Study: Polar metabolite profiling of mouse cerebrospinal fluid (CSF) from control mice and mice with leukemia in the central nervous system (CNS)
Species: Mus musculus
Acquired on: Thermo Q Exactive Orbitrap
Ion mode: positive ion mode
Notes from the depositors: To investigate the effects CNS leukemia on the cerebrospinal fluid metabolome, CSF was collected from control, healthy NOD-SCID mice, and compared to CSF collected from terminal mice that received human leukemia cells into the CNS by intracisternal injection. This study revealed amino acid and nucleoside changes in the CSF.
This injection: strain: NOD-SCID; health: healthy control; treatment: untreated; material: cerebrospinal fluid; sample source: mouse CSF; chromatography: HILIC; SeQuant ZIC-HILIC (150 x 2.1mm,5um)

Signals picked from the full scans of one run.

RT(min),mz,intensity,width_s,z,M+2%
1.85,339.216,3.8e5,11,-,-
1.88,319.226,2.3e6,9,-,-
1.88,484.311,2.2e6,19,-,-
1.88,384.295,2.0e6,11,-,-
1.88,299.161,1.8e6,9,-,-
1.88,366.248,1.8e6,11,-,-
1.88,382.294,1.7e6,9,-,-
1.88,816.493,1.7e6,17,1,26
1.88,440.284,1.7e6,19,-,-
1.88,368.278,1.5e6,11,-,-
1.88,288.252,1.3e6,9,-,-
1.88,340.247,1.2e6,9,-,-
1.88,159.065,1.2e6,9,-,-
1.88,474.248,1.1e6,14,-,-
1.88,199.133,1.1e6,11,-,-
1.88,448.232,1.1e6,11,-,-
1.88,560.362,1.0e6,11,-,-
1.88,351.215,1.0e6,16,-,-
1.88,860.518,9.3e5,17,-,-
1.88,358.294,9.3e5,9,-,-
1.88,386.253,9.1e5,11,-,-
1.88,778.477,8.9e5,11,-,-
1.88,414.284,8.8e5,11,-,-
1.88,290.170,8.4e5,9,-,-
1.88,293.210,8.1e5,13,-,-
1.88,410.237,8.1e5,6,-,-
1.88,330.263,8.0e5,6,-,-
1.88,171.138,7.9e5,11,-,-
1.88,352.232,7.8e5,13,-,-
1.88,315.194,7.8e5,13,-,-
1.88,354.263,7.7e5,9,-,-
1.88,372.237,7.4e5,13,-,-
1.88,333.205,7.4e5,6,-,-
1.88,396.273,7.3e5,13,-,-
1.88,372.273,7.3e5,11,-,-
1.88,430.279,7.2e5,13,-,-
1.88,431.206,7.2e5,8,-,-
1.88,301.179,7.2e5,9,-,-
1.88,356.279,6.9e5,8,-,-
1.88,368.242,6.9e5,8,-,-
1.88,354.247,6.8e5,11,-,-
1.88,454.265,6.6e5,8,-,-
1.88,291.195,6.5e5,13,-,-
1.88,329.004,6.4e5,13,-,-
1.88,446.216,6.2e5,9,-,-
1.88,321.205,6.1e5,9,-,-
1.88,337.236,6.1e5,6,-,-
1.88,352.284,6.1e5,8,-,-
1.88,486.327,6.0e5,8,-,-
1.88,394.243,6.0e5,10,-,-
1.88,322.221,5.9e5,6,-,-
1.88,382.279,5.9e5,9,-,-
1.88,368.263,5.9e5,14,-,-
1.88,398.289,5.8e5,13,-,-
1.88,699.434,5.8e5,21,-,-
1.88,328.211,5.6e5,9,-,-
1.88,308.279,5.4e5,13,-,-
1.88,434.311,5.3e5,16,-,-
1.88,307.226,5.3e5,9,-,-
1.88,482.294,5.2e5,9,-,-
1.88,650.393,5.2e5,11,-,-
1.88,434.274,4.9e5,13,-,-
1.88,398.253,4.7e5,6,-,-
1.88,384.237,4.5e5,8,-,-
1.88,343.699,4.3e5,17,-,-
1.88,496.310,4.3e5,9,-,-
1.88,277.215,3.9e5,8,-,-
1.90,105.033,2.4e6,14,-,-
1.90,734.451,2.2e6,14,1,-
1.90,476.264,2.1e6,9,1,-
1.90,249.205,1.8e6,11,-,-
1.90,396.258,1.6e6,11,-,-
1.90,434.083,1.4e6,9,-,-
1.90,270.242,1.3e6,16,-,-
1.90,802.477,1.3e6,16,1,-
1.90,549.977,1.2e6,8,-,-
1.90,191.164,1.2e6,9,-,-
1.90,370.279,1.1e6,13,-,-
1.90,305.210,1.1e6,11,-,-
1.90,311.220,1.1e6,11,-,-
1.90,671.403,1.0e6,14,-,-
1.90,302.195,9.8e5,9,-,-
1.90,358.258,9.7e5,9,-,-
1.90,323.220,9.3e5,9,-,-
1.90,516.337,8.8e5,9,-,-
1.90,295.189,8.2e5,13,-,-
1.90,388.268,7.9e5,9,-,-
1.90,530.352,7.9e5,11,-,-
1.90,320.170,7.9e5,9,-,-
1.90,380.279,7.8e5,11,-,-
1.90,367.268,7.6e5,9,-,-
1.90,395.035,7.1e5,8,-,-
1.90,344.242,6.9e5,8,-,-
1.90,552.337,6.8e5,14,-,-
1.90,254.174,6.6e5,11,-,-
1.90,472.310,6.5e5,11,-,-
1.90,309.205,6.5e5,9,-,-
1.90,352.247,6.4e5,9,-,-
1.90,284.221,6.1e5,9,-,-
1.90,287.200,5.9e5,9,-,-
